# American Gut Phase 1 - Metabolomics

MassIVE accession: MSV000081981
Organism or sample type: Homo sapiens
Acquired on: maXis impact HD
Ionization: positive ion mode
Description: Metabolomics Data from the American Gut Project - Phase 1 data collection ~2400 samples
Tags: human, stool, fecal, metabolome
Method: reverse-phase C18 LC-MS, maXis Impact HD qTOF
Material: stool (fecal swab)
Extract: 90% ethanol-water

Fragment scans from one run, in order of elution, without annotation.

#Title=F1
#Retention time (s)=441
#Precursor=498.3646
       MZ     Abund
  81.0705         3
  89.0608        13
 133.0842         8
 188.1062         5
 232.1310         5
 239.2368         5
 254.1440         4
 283.2635       100
 284.2688        20
 495.3330         4

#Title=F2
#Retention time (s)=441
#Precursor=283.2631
       MZ     Abund
  85.0640         7
 111.1179         8
 161.1351         8
 170.1698        11
 214.8907         9
 241.8678        12
 258.9670         5
 264.2474        15
 266.2513         9
 283.2656       100

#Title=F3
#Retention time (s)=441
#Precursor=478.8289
       MZ     Abund
  89.0596        14
 123.1175         2
 133.0869        13
 175.0991         2
 177.1126        10
 221.1396         4
 239.2351         4
 283.2639       100
 284.2703        13
 470.3165         3

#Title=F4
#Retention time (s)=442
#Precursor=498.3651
       MZ     Abund
  89.0599         6
 133.0850         7
 177.1107         6
 188.1037         5
 239.2378         7
 283.2637       100
 284.2668        28
 381.3066         3
 492.3234        10
 495.3195         3

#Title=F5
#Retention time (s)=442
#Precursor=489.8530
       MZ     Abund
  83.0859         5
  89.0589        13
 109.1008         4
 133.0849        11
 177.1131        10
 239.2360        11
 255.2345         6
 283.2639       100
 284.2665        22
 488.2999         9

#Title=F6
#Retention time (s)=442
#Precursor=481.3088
       MZ     Abund
  87.0443         2
  89.0598        10
 133.0856         4
 177.1112         7
 221.1386         2
 239.2377         3
 283.2636        65
 284.2678        18
 479.3388         3
 481.3079       100

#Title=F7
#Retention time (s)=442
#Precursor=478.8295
       MZ     Abund
  89.0611         9
  95.0846         2
 133.0854        11
 177.1144         5
 239.2380         6
 283.2634       100
 284.2676        18

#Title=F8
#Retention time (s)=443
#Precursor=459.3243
       MZ     Abund
  87.0431         3
  89.0596        14
  95.0856         3
 133.0857        27
 177.1142        15
 239.2393         3
 283.2635       100
 284.2687        20
 307.2613         3
 457.3510        16

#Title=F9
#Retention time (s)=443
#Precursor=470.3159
       MZ     Abund
  85.1019         5
  89.0608         7
  95.0881         5
 109.1010         5
 239.2350        10
 283.2271         4
 283.2646       100
 284.2652        21
 397.2486         4
 470.3114        10

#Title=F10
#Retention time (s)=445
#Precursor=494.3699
       MZ     Abund
 126.0277         3
 133.0850         7
 161.0716         3
 186.1237         4
 255.2315       100
 256.2336        23
 283.2646        22
 449.3514         4
 477.3560         3
 494.3653        23

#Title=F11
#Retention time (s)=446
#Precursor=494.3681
       MZ     Abund
  89.0581         7
 133.0843         5
 255.2332       100
 256.2295        12
 283.2632        21
 309.2771         6
 310.2947         6
 385.2434         5
 415.2787         5
 494.3716        17

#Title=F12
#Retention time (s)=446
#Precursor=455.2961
       MZ     Abund
  95.0757         6
 136.1259         8
 171.1375        11
 177.1650         6
 283.2663        19
 307.2709         8
 393.3046         8
 429.9785         9
 452.7792         8
 455.2969       100

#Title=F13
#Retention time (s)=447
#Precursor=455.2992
       MZ     Abund
 145.0149         4
 181.1303         4
 199.1752         8
 210.0889         4
 283.2626        14
 300.1727         4
 307.2610         4
 335.2926         4
 453.2865         4
 455.2971       100

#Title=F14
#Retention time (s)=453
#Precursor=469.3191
       MZ     Abund
  95.0850         3
 123.1119         6
 177.1088         5
 177.1562         4
 223.2032         3
 283.2605        18
 289.2861         3
 466.4448         3
 467.5456         3
 469.3134       100

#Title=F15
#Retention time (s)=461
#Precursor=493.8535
       MZ     Abund
  89.0610        10
 102.0687         5
 117.0900         5
 133.0845         9
 177.1118         6
 283.2638       100
 284.2688        16
 285.2711         6
 477.3791        11
 478.3748         5

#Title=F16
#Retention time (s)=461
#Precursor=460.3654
       MZ     Abund
 165.0919        18
 173.0979        16
 181.1983        12
 263.2738        12
 264.2629        12
 309.2805       100
 310.2798        39
 323.2961        16
 427.3569        22
 457.3478        25

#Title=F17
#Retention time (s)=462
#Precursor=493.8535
       MZ     Abund
 115.0746         8
 117.8385         8
 133.0884        13
 232.1299         8
 233.1691         9
 283.2650       100
 284.2641        10
 373.2129         9
 477.3788        10
 491.3336        10

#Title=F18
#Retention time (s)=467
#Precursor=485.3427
       MZ     Abund
  95.0854         8
 193.1261        11
 227.1923         8
 242.1230         9
 433.7787         9
 481.3690         9
 482.3529       100
 483.3262        36
 483.3550        33
 485.3428        75

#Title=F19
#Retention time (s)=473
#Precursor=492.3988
       MZ     Abund
  89.0590        16
  98.9836         7
 133.0844         8
 161.0935        20
 171.1394        54
 199.1680        37
 227.1979        19
 283.2645        16
 297.2784        58
 311.2947       100

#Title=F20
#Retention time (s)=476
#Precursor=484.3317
       MZ     Abund
  89.0603        11
  95.0853         4
 133.0868         6
 144.0786         4
 177.1136         8
 188.1047         3
 267.2680         9
 311.2964       100
 312.2979        38
 481.3434         6

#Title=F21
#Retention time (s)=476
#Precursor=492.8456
       MZ     Abund
  89.0602        13
 109.1032         4
 124.0815         4
 133.0870        10
 177.1103         9
 267.2754         7
 283.2645         8
 297.2802         4
 311.2956       100
 312.2995        25

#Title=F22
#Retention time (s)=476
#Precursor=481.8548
       MZ     Abund
  83.0890         5
  89.0607        14
 133.0854        13
 177.1119         7
 311.2951       100
 312.2979        15
 351.2020         5
 463.4002        12
 479.2704         4
 480.3014         6

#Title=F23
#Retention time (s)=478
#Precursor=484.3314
       MZ     Abund
 133.0865         7
 188.1047         6
 210.1154         6
 221.1393         6
 311.2957       100
 312.2986        28
 481.3539         8
 482.3495         5
 482.4120         5
 484.3254        10

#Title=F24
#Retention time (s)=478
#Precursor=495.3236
       MZ     Abund
  89.0587        20
  92.0165         4
  95.0836         7
 133.0875        17
 153.1275         4
 177.1116         4
 311.2952        84
 312.2985        16
 492.5788         4
 495.3238       100

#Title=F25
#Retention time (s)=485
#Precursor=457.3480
       MZ     Abund
  89.0622         8
 147.1162         7
 238.2134         6
 293.2885         5
 311.2930        83
 312.2979        17
 355.2656         6
 387.2437         7
 409.7609         7
 457.3500       100

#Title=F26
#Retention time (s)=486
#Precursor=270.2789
       MZ     Abund
  85.1011         2
  97.1006         4
  99.1181         2
 145.1243         2
 181.8860         2
 212.7956         2
 243.8342         2
 252.2695         3
 268.0508         2
 270.2807       100

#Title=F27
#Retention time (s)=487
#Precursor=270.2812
       MZ     Abund
  85.0994         3
  97.1007         2
  98.0961         3
 226.2458         2
 268.1259         2
 270.2800       100

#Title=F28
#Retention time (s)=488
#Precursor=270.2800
       MZ     Abund
  97.1043         2
 112.1103         2
 137.0971         2
 141.1687         2
 179.0926         3
 231.0262         2
 234.1333         3
 244.0453         2
 253.2171         2
 270.2813       100

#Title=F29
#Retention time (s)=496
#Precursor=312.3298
       MZ     Abund
  85.1041         3
 121.1004         5
 126.0015         3
 183.1210         5
 189.0728         5
 270.3123         4
 299.0073         3
 310.3148         5
 312.3263       100

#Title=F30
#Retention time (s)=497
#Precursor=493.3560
       MZ     Abund
  83.0136        51
  98.9858        80
 178.1178        39
 291.2147        39
 298.2943        74
 377.3496        38
 431.3646        49
 433.3370       100
 474.4162        62
 491.3935        56
